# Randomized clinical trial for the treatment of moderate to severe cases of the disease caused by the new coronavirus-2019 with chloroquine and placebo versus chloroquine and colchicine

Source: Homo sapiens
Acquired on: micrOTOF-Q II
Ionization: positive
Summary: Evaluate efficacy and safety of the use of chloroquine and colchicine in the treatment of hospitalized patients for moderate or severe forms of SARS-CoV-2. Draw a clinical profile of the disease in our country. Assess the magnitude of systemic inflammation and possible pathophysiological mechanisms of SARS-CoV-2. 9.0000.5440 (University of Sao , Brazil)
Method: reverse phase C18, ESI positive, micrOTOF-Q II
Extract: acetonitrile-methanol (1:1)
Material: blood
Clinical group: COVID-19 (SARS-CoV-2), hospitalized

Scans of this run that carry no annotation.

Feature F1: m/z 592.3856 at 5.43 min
peak_mz	abundance
103.0347	9
114.0842	4
239.9501	5
273.1118	4
274.9955	5
295.6758	5
299.9959	4
309.1847	9
313.8577	4
327.2041	4
328.0440	4
335.9412	4
344.0084	4
353.2110	7
373.0070	5
455.3225	4
462.0327	4
490.9682	4
495.2340	9
501.1104	4
503.1100	6
503.2826	6
531.2776	4
532.2612	5
547.3293	36
548.3209	17
548.4772	4
592.3833	100

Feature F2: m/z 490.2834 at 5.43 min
peak_mz	abundance
103.0385	36
106.0581	34
131.0630	38
271.0926	44
283.1691	26
291.0105	28
298.0512	32
322.8103	26
327.1935	27
332.0009	33
361.1181	28
365.8566	19
371.2239	35
376.0565	23
392.0074	27
395.2270	36
423.1068	35
425.2556	20
426.9102	23
430.2418	32
437.1355	28
445.9265	26
460.9605	33
470.9314	21
473.2800	100
473.6693	25
488.1837	27
490.2877	22

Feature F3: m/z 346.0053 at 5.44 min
peak_mz	abundance
96.0561	21
97.0661	24
99.0861	37
111.0933	22
112.1168	32
114.9790	11
156.9971	9
160.0132	11
177.9659	13
257.0017	13
271.0183	43
273.0050	85
283.9491	23
299.1827	12
301.7568	19
302.0194	100
303.0274	17
310.1287	11
327.0109	9
327.1106	11
344.1821	17

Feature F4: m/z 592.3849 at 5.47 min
peak_mz	abundance
89.0527	10
110.0068	8
265.1536	7
269.0316	7
309.1792	7
315.0549	6
330.0218	7
346.0042	7
379.8614	7
389.0763	8
402.0547	7
415.2359	8
430.0479	7
441.2499	12
484.9558	7
485.2665	9
489.9532	9
503.1239	11
503.3077	13
504.0730	9
504.3247	7
534.8707	9
545.1393	7
547.3296	58
548.3350	20
587.0693	7
590.2842	7
592.3832	100

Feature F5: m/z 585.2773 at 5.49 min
peak_mz	abundance
103.0318	1
274.1278	2
301.0952	1
316.9102	2
322.0626	1
344.9682	1
363.9473	2
374.0174	1
429.0277	1
443.8564	1
445.9402	1
452.9131	1
455.8967	1
456.1918	2
458.9221	2
482.1265	1
490.2799	4
525.2812	14
526.2733	3
527.1420	1
527.2805	6
528.2700	1
540.1758	1
567.3105	2
580.1801	1
583.2892	100
583.6337	2
585.2802	41

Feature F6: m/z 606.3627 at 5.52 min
peak_mz	abundance
103.0326	5
133.0776	3
209.1293	2
279.1435	3
302.0021	3
309.1837	2
323.1701	3
329.0461	1
339.1999	3
343.1391	1
346.0044	4
349.9945	2
415.2460	2
429.2293	2
459.2636	2
472.0965	2
474.2531	1
484.0354	1
503.2845	3
515.3130	2
543.2904	3
561.3074	31
562.3152	13
563.2916	1
583.6797	2
585.3053	1
604.6187	2
606.3619	100

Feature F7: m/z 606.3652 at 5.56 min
peak_mz	abundance
89.0529	2
103.0357	10
221.1282	2
297.1935	2
299.9284	2
302.0097	2
309.1856	5
331.7975	2
342.0388	2
346.0057	8
351.2101	2
407.9960	2
412.0198	2
429.2259	2
434.9746	2
441.2651	2
447.0217	2
450.9737	2
460.0229	2
477.1512	2
507.2701	3
517.3113	2
543.3105	3
561.3049	42
562.3114	8
563.3025	3
603.2355	2
606.3619	100

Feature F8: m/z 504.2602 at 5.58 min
peak_mz	abundance
103.0314	100
104.0363	25
119.0645	13
131.0690	21
133.0869	18
269.9678	15
272.0343	14
279.1445	21
297.1434	13
313.1203	14
314.0184	13
323.2176	14
324.1624	25
326.0792	20
353.0618	12
353.8524	17
354.9646	15
355.1808	14
367.1972	16
373.0151	15
385.1941	17
411.2726	13
411.9605	19
441.2182	24
442.8525	18
459.2417	13
460.9153	15
487.4367	15

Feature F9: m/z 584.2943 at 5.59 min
peak_mz	abundance
103.0321	5
112.9963	3
274.1404	4
285.1763	3
297.7812	3
305.1705	3
307.1310	3
311.1257	3
320.1692	3
360.2354	3
362.3032	3
367.1837	4
381.0527	3
444.8692	3
454.9147	3
462.8639	3
468.1569	4
469.9156	3
475.8850	3
519.3054	3
525.2863	54
526.2816	21
533.0403	3
564.3142	17
580.4087	4
582.3778	3
582.6260	5
584.2855	100

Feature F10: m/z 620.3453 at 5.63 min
peak_mz	abundance
103.0377	11
112.0170	1
133.0745	1
279.1528	2
289.1698	1
301.1090	1
302.8837	1
313.1844	2
326.2976	1
341.1731	2
346.0540	1
402.9272	1
418.7677	1
443.1834	2
455.2676	2
471.2643	2
473.2504	1
482.9815	1
512.5558	1
514.8651	1
520.9377	1
561.2559	2
575.2927	12
576.2850	4
576.4250	2
588.0020	1
617.2116	1
620.3423	100

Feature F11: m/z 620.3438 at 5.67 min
peak_mz	abundance
103.0345	14
116.0608	2
119.9909	2
121.0780	2
279.1412	4
296.1764	2
297.2434	2
319.1669	2
324.1595	2
324.8751	2
328.1426	2
331.0976	2
342.0486	2
367.1737	2
411.1081	2
411.2182	2
418.9982	2
464.8855	2
473.2876	2
488.0071	2
529.2784	4
535.3049	2
561.2467	5
562.3143	2
575.2785	10
576.3009	3
601.1580	2
620.3398	100

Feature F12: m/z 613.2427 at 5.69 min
peak_mz	abundance
253.7117	22
286.1795	17
293.0741	21
309.1770	15
328.1914	14
336.0143	15
346.9339	15
378.8329	14
409.1755	14
415.0424	15
417.2288	14
424.1401	13
459.9447	15
475.0176	14
493.0552	20
517.2906	29
523.1459	15
526.8533	21
534.3083	78
536.3038	13
549.4054	14
550.3259	15
564.2375	18
575.0134	13
593.3733	100
594.3683	43
597.2672	13
610.3823	57

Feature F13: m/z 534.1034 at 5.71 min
peak_mz	abundance
103.0364	8
109.0439	4
268.1065	4
271.0347	6
272.0453	4
273.0581	6
290.0441	9
291.0548	13
292.0551	10
297.0473	3
299.0391	4
300.0459	3
310.0471	8
311.0576	14
312.0598	7
313.0635	5
314.0554	4
315.0530	4
340.0587	43
341.0568	9
342.0589	20
343.0582	5
358.1550	53
359.1444	8
360.0733	13
361.0663	4
517.2850	4
534.1042	100

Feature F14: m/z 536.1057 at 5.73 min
peak_mz	abundance
103.0348	4
109.0422	7
125.0297	3
268.0991	5
273.0558	6
290.0443	5
291.0490	9
292.0569	4
293.0513	3
297.0496	4
299.1184	9
310.0538	4
311.0576	13
312.0485	10
313.0471	8
314.0494	3
315.0687	5
340.0611	40
341.0515	7
342.0612	24
343.0537	5
358.1592	100
359.1569	19
360.0732	11
362.0753	3
517.2772	6
534.1018	80
536.1096	56

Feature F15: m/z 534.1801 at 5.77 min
peak_mz	abundance
103.0337	4
109.0388	1
267.0989	4
268.1092	9
273.0568	3
278.0914	1
288.0851	1
290.0464	1
291.0541	2
292.0728	1
293.0669	1
299.1177	8
300.1207	2
310.0602	2
311.0534	4
312.0758	3
313.0544	1
315.0703	2
324.0441	2
338.0763	2
340.0627	17
341.0602	3
342.0665	6
343.0800	2
358.1599	100
359.1625	18
360.0756	6
517.2686	3

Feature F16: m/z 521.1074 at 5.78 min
peak_mz	abundance
109.0420	35
110.0433	3
123.0279	2
258.0460	2
274.0386	2
286.0402	4
297.0540	3
298.0590	2
299.0543	3
300.0566	2
315.0543	2
316.0635	2
324.0613	2
325.0679	2
326.0682	2
327.0663	7
329.0586	2
342.0771	5
343.0775	1
344.0712	5
344.1838	1
345.0746	40
346.0775	8
347.0768	12
348.0743	2
518.1151	7
519.1125	7
521.1085	100

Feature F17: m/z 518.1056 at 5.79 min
peak_mz	abundance
109.0411	28
123.0176	3
127.0430	3
258.0529	4
262.0888	2
274.0504	2
274.9413	2
277.0479	2
292.1383	2
296.0535	3
297.0514	23
298.0570	3
299.0587	5
301.0579	2
309.0496	3
313.0414	2
315.0741	12
324.0685	12
325.0516	11
326.0522	9
327.0631	6
342.0811	35
343.0781	5
344.0858	7
345.0761	59
346.0669	2
376.8517	2
518.1064	100

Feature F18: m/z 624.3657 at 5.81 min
peak_mz	abundance
103.0349	71
104.0397	5
131.0675	2
133.0833	17
147.0645	2
177.1131	2
279.1417	4
283.1693	2
309.1882	5
323.1662	7
353.2094	5
367.1915	5
397.2354	2
411.2193	4
429.2335	3
455.2413	2
473.2589	2
517.2785	3
559.3257	5
561.3164	5
569.3087	4
587.3235	4
605.3340	100
606.3356	41
607.3373	12
608.3309	3
622.3591	96
624.3635	13

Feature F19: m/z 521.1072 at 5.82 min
peak_mz	abundance
109.0416	33
110.0468	3
274.0414	1
277.0484	2
285.0508	2
286.0302	3
296.0574	2
297.0551	4
299.0626	3
302.1562	1
315.0677	1
324.0569	6
326.0642	3
327.0665	5
329.0555	2
329.1730	2
342.0718	3
343.0763	2
344.0667	8
345.0760	43
346.0758	9
347.0814	11
348.0696	2
402.0941	1
503.2758	2
518.1050	4
519.1069	8
521.1075	100

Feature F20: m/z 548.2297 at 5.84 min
peak_mz	abundance
94.0596	2
103.0317	15
109.0430	13
110.0484	2
114.0388	7
130.0775	4
144.0429	10
145.0452	3
147.0987	4
160.0364	5
278.0751	3
313.0482	47
314.0410	4
323.1636	3
354.0615	3
356.0513	3
357.0403	6
374.0706	9
375.0465	49
376.0666	4
376.1481	3
389.1805	100
390.1787	25
402.1119	12
409.1954	3
485.2419	8
531.2775	5
532.2520	3

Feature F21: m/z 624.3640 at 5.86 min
peak_mz	abundance
103.0343	62
104.0372	4
117.0860	2
133.0827	11
265.1608	2
279.1384	4
309.1902	4
323.1674	6
341.1883	2
353.2088	5
367.1909	5
397.2375	2
411.2139	3
429.2317	2
455.2488	2
473.2492	2
499.2749	3
517.2853	3
559.3232	6
561.3122	3
569.3036	4
587.3190	5
588.3285	2
605.3333	100
606.3359	40
607.3416	10
622.3568	91
624.3656	11

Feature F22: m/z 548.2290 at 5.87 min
peak_mz	abundance
103.0320	24
109.0487	10
114.0340	7
122.9889	6
123.0559	5
144.0398	13
278.0826	9
279.1422	8
284.0425	11
287.0667	5
293.0467	8
302.1522	6
308.0423	5
313.0521	96
314.0450	10
327.2093	4
356.0435	7
357.0293	6
374.0717	17
375.0498	75
376.0607	13
389.1751	100
390.1834	28
400.0899	5
402.1122	17
485.2277	6
531.2621	20
548.2324	25

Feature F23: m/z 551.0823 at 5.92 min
peak_mz	abundance
103.0360	21
104.0388	5
109.0436	27
110.0599	8
123.0198	7
124.9991	5
145.0438	4
277.0552	12
278.0825	5
279.0987	4
283.0818	4
293.0466	5
313.0495	86
314.0512	8
315.0495	26
324.0571	10
357.0469	8
359.0517	6
368.0470	7
374.0594	4
375.0474	100
376.0681	11
377.0419	42
389.1734	17
390.1746	5
531.2637	4
548.2775	9
551.0867	48

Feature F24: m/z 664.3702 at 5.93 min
peak_mz	abundance
103.0325	13
121.0819	3
272.1195	3
284.1332	3
293.1437	3
297.1512	4
314.1940	3
358.0999	3
379.7157	3
385.1954	7
386.8304	3
401.9851	3
411.2535	3
426.8004	3
427.1943	3
455.2273	2
518.3831	2
526.1915	4
533.1280	3
550.4118	3
551.0459	3
570.1998	2
580.9951	4
619.3163	22
620.3265	3
621.0305	2
621.3307	4
664.3754	100

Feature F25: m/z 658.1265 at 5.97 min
peak_mz	abundance
114.0317	8
121.0802	4
128.0448	3
241.0143	3
259.0612	4
275.0455	5
290.2209	3
334.0367	3
344.0677	3
360.9623	3
373.1436	4
380.0820	6
396.9867	3
398.1648	3
398.9505	3
418.0972	12
420.1142	4
420.7501	4
494.2758	3
499.0855	100
500.0957	34
501.0865	7
561.2913	4
579.3261	4
628.2200	3
638.3981	7
655.4081	10
658.1331	27

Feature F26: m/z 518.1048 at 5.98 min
peak_mz	abundance
101.0321	3
109.0392	7
120.0068	3
122.0452	2
127.0519	4
145.0457	3
262.1080	3
262.9787	3
275.0543	4
279.0495	2
289.0813	3
297.0564	35
298.0532	11
299.0536	3
300.1557	3
303.0579	3
323.9519	4
324.0620	24
325.0550	32
326.0553	14
328.0676	3
342.0746	33
343.0687	7
344.0736	12
345.0938	4
346.0331	3
426.1057	3
518.1068	100

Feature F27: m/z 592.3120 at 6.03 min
peak_mz	abundance
103.0348	100
131.0716	10
275.9866	8
279.1387	17
280.1369	7
299.0600	7
323.1558	15
341.1760	7
345.9902	7
353.1952	7
356.2978	7
385.2206	8
429.2451	10
435.9060	7
437.9468	7
441.2243	6
449.9626	6
455.2357	10
471.4490	6
473.2536	17
491.6758	8
491.9416	6
494.7467	7
502.9908	9
529.2698	57
575.2855	66
577.3010	20
592.3187	66

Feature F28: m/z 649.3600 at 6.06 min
peak_mz	abundance
103.0353	100
104.0329	6
133.0855	12
283.1753	7
295.1547	5
309.1874	10
323.1674	6
324.1546	3
327.1978	5
339.1909	5
353.2113	8
367.1966	7
371.2271	10
385.2236	3
415.2452	6
429.2558	3
459.2609	3
473.2655	5
485.2936	3
517.2791	4
547.3306	5
561.3035	3
591.3646	3
605.3440	3
606.3350	3
635.3777	91
636.3909	5
649.3641	32

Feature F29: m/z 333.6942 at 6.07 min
peak_mz	abundance
95.0433	16
98.0968	21
103.0418	100
133.0791	52
134.0882	34
141.1237	10
257.0870	20
275.0463	3
288.8582	20
294.0736	8
298.1519	32
303.0287	20
309.1892	30
314.8903	9
315.8446	11

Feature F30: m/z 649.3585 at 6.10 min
peak_mz	abundance
103.0349	44
114.0561	3
121.0926	3
133.0811	13
147.0634	6
279.1494	6
298.1620	4
309.1940	9
310.8261	4
353.2086	6
355.2056	4
367.0360	4
371.2156	6
395.2318	4
397.2378	4
399.2616	5
429.2120	6
441.2654	3
459.0570	3
459.2576	4
485.2941	3
495.9465	4
519.3353	3
603.3354	4
605.3284	11
635.3774	100
636.3480	6
649.3608	13
